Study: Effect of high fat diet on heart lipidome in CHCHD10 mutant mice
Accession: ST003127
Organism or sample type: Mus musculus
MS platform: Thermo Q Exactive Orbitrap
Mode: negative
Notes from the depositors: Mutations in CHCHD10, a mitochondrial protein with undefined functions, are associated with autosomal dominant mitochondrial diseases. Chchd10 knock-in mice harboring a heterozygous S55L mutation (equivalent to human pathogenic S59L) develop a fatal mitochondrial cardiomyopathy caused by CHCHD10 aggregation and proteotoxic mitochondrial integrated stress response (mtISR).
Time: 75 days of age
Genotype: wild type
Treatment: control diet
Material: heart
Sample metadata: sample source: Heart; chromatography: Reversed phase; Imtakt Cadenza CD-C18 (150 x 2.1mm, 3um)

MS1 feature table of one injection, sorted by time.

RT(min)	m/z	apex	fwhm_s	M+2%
1.90	472.002	1.8e5	5	-
1.90	452.984	1.7e5	5	-
1.90	274.057	1.6e5	6	-
1.90	327.010	1.6e5	9	-
1.90	368.038	1.4e5	6	-
1.90	596.021	1.1e5	5	-
1.90	307.115	9.9e4	5	-
1.90	701.192	7.5e4	9	-
1.92	539.139	4.7e5	8	-
1.92	387.115	4.6e5	6	-
1.92	421.985	4.4e5	5	-
1.92	341.109	3.6e5	9	-
1.92	264.935	3.1e5	6	-
1.92	513.979	2.8e5	5	-
1.92	487.976	2.8e5	5	-
1.92	214.049	2.5e5	7	-
1.92	280.909	2.4e5	6	-
1.92	217.035	2.4e5	6	-
1.92	341.085	2.3e5	6	-
1.92	343.125	2.0e5	7	-
1.92	348.896	2.0e5	5	-
1.92	624.052	1.9e5	7	-
1.92	236.015	1.7e5	7	-
1.92	442.955	1.4e5	5	-
1.92	413.084	1.3e5	6	-
1.92	541.136	1.3e5	5	-
1.92	206.103	1.3e5	9	-
1.92	342.984	1.3e5	10	-
1.92	328.059	1.1e5	5	-
1.92	270.062	1.1e5	5	-
1.92	344.032	1.0e5	13	-
1.92	466.015	1.0e5	6	-
1.94	265.048	5.5e5	3	-
1.94	352.122	5.0e5	3	-
1.94	241.961	2.7e5	7	-
1.94	487.179	2.6e5	3	-
1.94	286.061	2.6e5	9	-
1.94	333.915	2.4e5	5	-
1.94	244.046	2.2e5	7	-
1.94	316.982	2.2e5	8	-
1.94	443.879	2.1e5	5	-
1.94	203.021	1.8e5	7	-
1.94	256.046	1.7e5	6	-
1.94	332.956	1.6e5	10	-
1.94	531.065	1.3e5	8	-
1.94	365.973	1.1e5	7	-
1.94	590.877	9.5e4	6	-
1.94	327.970	8.4e4	7	-
1.95	325.125	6.0e5	5	-
1.95	315.025	5.0e5	7	-
1.95	298.114	4.8e5	8	-
1.95	229.023	4.0e5	8	-
1.95	438.927	4.0e5	7	-
1.95	418.870	3.9e5	6	-
1.95	404.930	3.6e5	6	-
1.95	494.799	3.6e5	3	-
1.95	420.867	3.4e5	6	-
1.95	346.933	3.4e5	6	-
1.95	218.994	3.2e5	7	-
1.95	402.895	3.2e5	5	-
1.95	343.944	2.9e5	7	-
1.95	293.078	2.9e5	8	-
1.95	567.864	2.9e5	6	-
1.95	251.989	2.8e5	9	-
1.95	565.866	2.8e5	5	-
1.95	357.089	2.7e5	12	-
1.95	404.892	2.7e5	6	-
1.95	566.986	2.6e5	7	-
1.95	349.889	2.5e5	9	-
1.95	388.957	2.5e5	6	-
1.95	412.924	2.3e5	6	-
1.95	267.963	2.3e5	9	-
1.95	476.828	2.3e5	5	-
1.95	318.003	2.3e5	6	-
1.95	399.100	2.2e5	10	-
1.95	496.886	2.2e5	6	-
1.95	434.953	2.2e5	5	-
1.95	285.113	2.1e5	10	-
1.95	219.979	2.1e5	7	-
1.95	436.840	2.1e5	5	-
1.95	512.860	2.0e5	6	-
1.95	497.989	2.0e5	5	-
1.95	203.995	2.0e5	6	-
1.95	420.905	1.8e5	5	-
1.95	427.905	1.8e5	6	-
1.95	257.935	1.7e5	6	-
1.95	444.872	1.7e5	5	-
1.95	504.828	1.7e5	5	-
1.95	551.928	1.7e5	5	-
1.95	551.011	1.7e5	5	-
1.95	224.959	1.7e5	7	-
1.95	591.869	1.6e5	6	-
1.95	640.050	1.5e5	5	-
1.95	283.114	1.5e5	7	-
1.95	284.042	1.5e5	7	-
1.95	222.098	1.5e5	8	-
1.95	265.928	1.4e5	6	-
1.95	375.892	1.4e5	6	-
1.95	584.958	1.3e5	6	-
1.95	351.886	1.3e5	6	-
1.95	568.984	1.3e5	6	-
1.95	204.005	1.1e5	7	-
1.95	335.018	1.1e5	6	-
1.95	714.902	1.1e5	6	-
1.95	481.989	9.8e4	8	-
1.95	337.053	9.1e4	7	-
1.95	379.102	8.8e4	7	-
1.97	472.055	5.7e5	10	-
1.97	360.911	5.6e5	7	-
1.97	523.881	5.1e5	6	-
1.97	634.042	5.0e5	6	-
1.97	214.024	5.0e5	8	-
1.97	543.015	4.3e5	5	-
1.97	354.965	4.2e5	7	-
1.97	258.075	4.2e5	8	-
1.97	440.028	4.1e5	6	-
1.97	670.879	3.8e5	3	-
1.97	583.838	3.8e5	5	-
1.97	493.968	3.7e5	6	-
1.97	525.879	3.6e5	6	-
1.97	295.001	3.6e5	8	-
1.97	477.994	3.5e5	7	-
1.97	428.898	3.5e5	6	-
1.97	517.937	3.5e5	6	-
1.97	359.918	3.3e5	6	-
1.97	656.023	3.3e5	8	-
1.97	347.113	3.3e5	6	-
1.97	743.943	3.3e5	5	-
1.97	654.905	3.2e5	5	-
1.97	362.908	3.1e5	6	-
1.97	510.010	3.1e5	8	-
1.97	455.030	3.0e5	5	-
1.97	493.931	2.9e5	6	-
1.97	628.177	2.9e5	7	-
1.97	381.110	2.9e5	8	-
1.97	328.963	2.8e5	6	-
1.97	581.840	2.8e5	5	-
1.97	422.953	2.8e5	7	-
1.97	338.992	2.8e5	6	-
1.97	684.004	2.6e5	5	-
1.97	501.963	2.5e5	6	-
1.97	452.138	2.4e5	6	-
1.97	350.992	2.4e5	6	-
1.97	243.966	2.4e5	8	-
1.97	656.902	2.4e5	6	-
1.97	476.006	2.3e5	3	-
1.97	444.982	2.3e5	5	-
1.97	424.056	2.3e5	3	-
1.97	523.991	2.3e5	6	-
1.97	299.088	2.2e5	6	-
1.97	506.914	2.2e5	6	-
1.97	410.127	2.2e5	6	-
1.97	671.998	2.1e5	8	-
1.97	430.895	2.1e5	6	-
1.97	214.033	2.0e5	9	-
1.97	761.913	2.0e5	3	-
1.97	366.965	2.0e5	6	-
1.97	370.940	2.0e5	7	-
1.97	581.019	1.9e5	5	-
1.97	256.060	1.9e5	5	-
1.97	455.102	1.9e5	8	-
1.97	539.006	1.9e5	6	-
1.97	414.960	1.8e5	8	-
1.97	775.889	1.8e5	5	-
1.97	603.003	1.8e5	6	-
1.97	382.101	1.8e5	10	-
1.97	533.911	1.7e5	7	-
1.97	522.888	1.7e5	6	-
1.97	577.014	1.7e5	6	-
1.97	716.901	1.7e5	5	-
1.97	314.088	1.7e5	8	-
1.97	515.959	1.7e5	5	-
1.97	781.038	1.6e5	6	-
1.97	640.967	1.6e5	3	-
1.97	454.901	1.6e5	6	-
1.97	575.895	1.6e5	5	-
1.97	315.081	1.5e5	8	-
1.97	361.020	1.5e5	7	-
1.97	1366.976	1.5e5	10	-
1.97	601.898	1.4e5	8	-
1.97	495.927	1.4e5	6	-
1.97	729.957	1.4e5	7	-
1.97	480.912	1.4e5	6	-
1.97	391.983	1.3e5	6	-
1.97	291.930	1.3e5	6	-
1.97	228.064	1.2e5	15	-
1.97	759.055	1.2e5	6	-
1.97	439.055	1.1e5	7	-
1.97	295.038	1.1e5	6	-
1.97	366.976	9.4e4	6	-
1.97	330.070	6.2e4	10	-
1.99	303.050	5.1e5	7	-
1.99	306.077	5.1e5	15	-
1.99	521.034	5.0e5	5	-
1.99	499.052	4.9e5	6	-
1.99	385.148	4.8e5	7	-
1.99	412.159	3.6e5	7	-
1.99	759.917	3.6e5	6	-
1.99	335.061	3.5e5	8	-
1.99	576.960	3.4e5	6	-
1.99	336.092	3.4e5	6	-
1.99	414.070	3.4e5	7	-
1.99	259.940	3.2e5	8	-
1.99	618.067	3.2e5	6	-
1.99	384.037	3.2e5	8	-
1.99	451.946	3.1e5	6	-
1.99	251.018	3.1e5	7	-
1.99	721.960	2.9e5	5	-
1.99	471.987	2.9e5	6	-
1.99	421.994	2.9e5	7	-
1.99	456.003	2.7e5	5	-
1.99	411.993	2.6e5	5	-
1.99	564.997	2.5e5	5	-
1.99	456.014	2.5e5	6	-
1.99	662.022	2.5e5	3	-
1.99	614.917	2.5e5	6	-
1.99	513.962	2.5e5	6	-
1.99	389.132	2.4e5	9	-
1.99	505.106	2.4e5	5	-
1.99	333.977	2.4e5	8	-
1.99	362.121	2.3e5	7	-
1.99	406.020	2.3e5	6	-
1.99	543.062	2.3e5	5	-
1.99	630.121	2.0e5	5	-
1.99	491.980	2.0e5	6	-
1.99	494.037	1.9e5	7	-
1.99	569.906	1.9e5	6	-
1.99	668.077	1.9e5	3	-
1.99	699.978	1.8e5	6	-
1.99	582.966	1.8e5	5	-
1.99	376.020	1.7e5	5	-
1.99	527.088	1.6e5	5	-
1.99	296.021	1.6e5	7	-
1.99	341.006	1.6e5	7	-
1.99	290.972	1.5e5	5	-
1.99	652.103	1.5e5	5	-
1.99	906.911	1.5e5	3	-
1.99	396.018	1.4e5	5	-
1.99	376.994	1.3e5	5	-
1.99	345.046	1.2e5	8	-
1.99	230.007	1.2e5	8	-
1.99	884.931	1.0e5	3	-
1.99	512.969	5.4e4	7	-
2.01	225.062	3.1e5	13	-
2.01	351.035	3.0e5	7	-
2.01	282.085	2.8e5	8	-
2.01	325.032	1.7e5	8	-
2.01	308.099	1.6e5	5	-
2.01	268.071	1.6e5	6	-
2.01	406.938	1.2e5	9	-
2.01	547.007	1.1e5	5	-
2.01	371.132	1.0e5	5	-
2.01	732.877	9.2e4	6	-
2.03	289.068	5.5e5	8	-
2.03	316.035	4.7e5	6	-
2.03	298.024	3.2e5	9	-
2.03	395.132	2.5e5	5	-
2.03	329.086	1.6e5	12	-
2.03	372.105	1.6e5	5	-
2.03	390.116	1.2e5	6	-
2.03	422.911	1.0e5	6	-
2.03	319.078	1.0e5	3	-
2.03	397.159	9.5e4	5	-
2.03	221.984	8.9e4	3	-
2.03	818.994	7.7e4	9	-
2.05	228.993	4.7e5	9	-
2.05	287.002	4.6e5	8	-
2.05	208.986	3.5e5	14	-
2.05	462.192	1.4e5	7	-
2.05	209.067	1.2e5	7	-
2.05	276.041	1.0e5	6	-
2.05	320.062	8.0e4	7	-
2.05	413.143	6.4e4	6	-
2.07	249.062	1.2e5	6	-
2.07	624.051	1.1e5	8	-
2.07	265.019	9.0e4	8	-
2.07	237.062	8.9e4	5	-
2.07	444.033	8.8e4	7	-
2.07	295.066	8.5e4	6	-
2.07	231.088	6.7e4	23	-
2.07	398.131	4.5e4	8	-
2.09	263.041	6.0e5	12	-
2.09	269.088	5.9e5	12	-
2.09	219.015	2.5e5	19	-
2.09	343.118	1.7e5	7	-
2.09	210.983	1.5e5	9	-
2.09	454.139	1.3e5	7	-
2.09	332.097	1.3e5	6	-
2.09	485.201	1.2e5	5	-
2.09	392.120	1.1e5	7	-
2.09	322.045	8.2e4	9	-
2.09	306.058	6.6e4	14	-
2.09	596.021	6.3e4	11	-
2.09	336.016	5.3e4	12	-
2.09	272.090	5.2e4	8	-
2.09	319.094	4.1e4	8	-
2.11	236.021	3.6e5	8	-
2.11	276.077	2.8e5	7	41
2.11	363.111	2.0e5	6	-
2.11	231.032	1.8e5	5	-
2.11	474.044	1.3e5	7	-
2.11	274.034	1.2e5	7	-
2.11	258.050	1.1e5	7	-
2.11	257.076	1.0e5	6	-
2.11	245.048	1.0e5	5	-
2.11	458.070	1.0e5	6	-
2.11	254.080	8.3e4	8	-
2.11	273.050	8.2e4	7	-
2.11	347.078	7.5e4	6	-
2.11	462.174	7.2e4	7	-
2.11	431.141	7.2e4	8	-
2.11	342.088	6.8e4	8	-
2.11	408.097	6.4e4	5	-
2.11	341.080	6.0e4	6	-
2.11	289.038	4.5e4	5	-
2.11	357.106	4.2e4	8	-
2.11	365.100	4.2e4	6	-
2.13	217.012	5.5e5	7	7
2.13	359.125	2.2e5	11	-
2.13	201.038	1.9e5	7	-
2.13	611.146	6.1e4	33	-
2.15	330.089	5.1e4	6	-
2.15	560.277	4.9e4	7	-
2.15	616.292	4.4e4	11	-
2.17	331.084	1.6e5	8	-
2.17	279.072	9.9e4	11	-
2.17	324.145	5.2e4	9	-
2.19	269.044	5.6e5	9	32
2.19	323.099	3.7e5	9	-
2.19	261.135	2.7e5	8	-
2.19	233.067	1.6e5	9	-
2.23	514.285	1.1e5	8	-
2.23	298.943	7.6e4	7	-
2.23	208.062	4.6e4	5	-
2.27	243.124	4.4e4	11	-
2.29	659.396	6.6e4	8	-
2.37	329.115	2.0e5	8	-
2.39	369.229	1.8e5	12	-
2.41	464.183	6.2e4	23	-
2.45	341.115	8.9e4	11	-
2.45	370.232	4.7e4	11	-
2.53	497.168	8.3e4	21	12
2.57	242.177	2.7e5	10	-
2.57	313.120	1.9e5	27	-
2.63	447.135	1.1e5	10	-
2.69	329.234	4.3e5	9	3
2.79	327.218	1.8e5	11	3
2.81	476.184	5.4e4	16	-
2.96	267.115	5.4e4	10	-
3.02	432.179	4.6e4	9	-
3.18	581.242	1.6e5	10	9
3.28	410.222	3.9e5	8	28
3.28	785.476	1.3e5	7	40
3.28	499.261	1.2e5	10	-
3.28	488.239	6.8e4	11	-
3.28	466.016	4.6e4	96	-
3.30	464.277	7.0e4	10	-
3.44	329.048	4.2e5	9	6
3.44	375.053	1.4e5	9	8
3.44	392.044	1.1e5	9	-
3.44	365.024	9.7e4	9	46
3.53	581.242	3.4e5	12	8
3.63	267.115	4.6e4	14	-
3.75	431.185	3.9e5	9	4
3.75	448.175	2.0e5	9	4
3.75	421.156	1.9e5	9	30
3.77	311.224	1.8e5	38	-
3.92	297.154	5.9e5	18	5
3.94	350.126	8.9e4	9	-
3.94	312.227	4.3e4	36	-
4.14	390.241	9.2e4	10	-
4.24	643.291	1.7e5	10	8
4.26	581.242	1.1e5	10	10
4.31	309.208	4.7e4	19	-
4.31	590.251	4.3e4	10	-
4.37	539.257	5.8e4	10	-
4.43	687.278	1.6e5	10	8
4.43	749.248	5.1e4	9	-
4.43	739.249	4.7e4	10	-
4.43	755.266	4.4e4	9	-
4.45	704.269	4.8e4	10	-
4.49	544.269	1.8e5	9	5
4.53	396.147	1.2e5	24	4
4.53	379.157	9.0e4	21	-
4.55	595.290	2.9e5	9	7
4.55	309.175	1.3e5	9	-
4.59	555.274	2.0e5	9	8
4.59	279.164	9.9e4	9	-
4.64	315.255	5.8e4	9	-
4.74	562.316	7.5e4	12	-
4.80	565.273	1.3e5	11	5
4.80	531.274	7.5e4	9	-
4.86	353.201	9.0e4	9	-
4.97	507.273	2.6e5	8	5
4.97	315.254	5.7e4	8	-
4.99	538.316	1.8e5	8	-
4.99	512.300	1.5e5	8	-
5.01	680.319	5.4e5	8	10
5.01	629.321	3.1e5	8	6
5.01	664.303	2.2e5	8	8
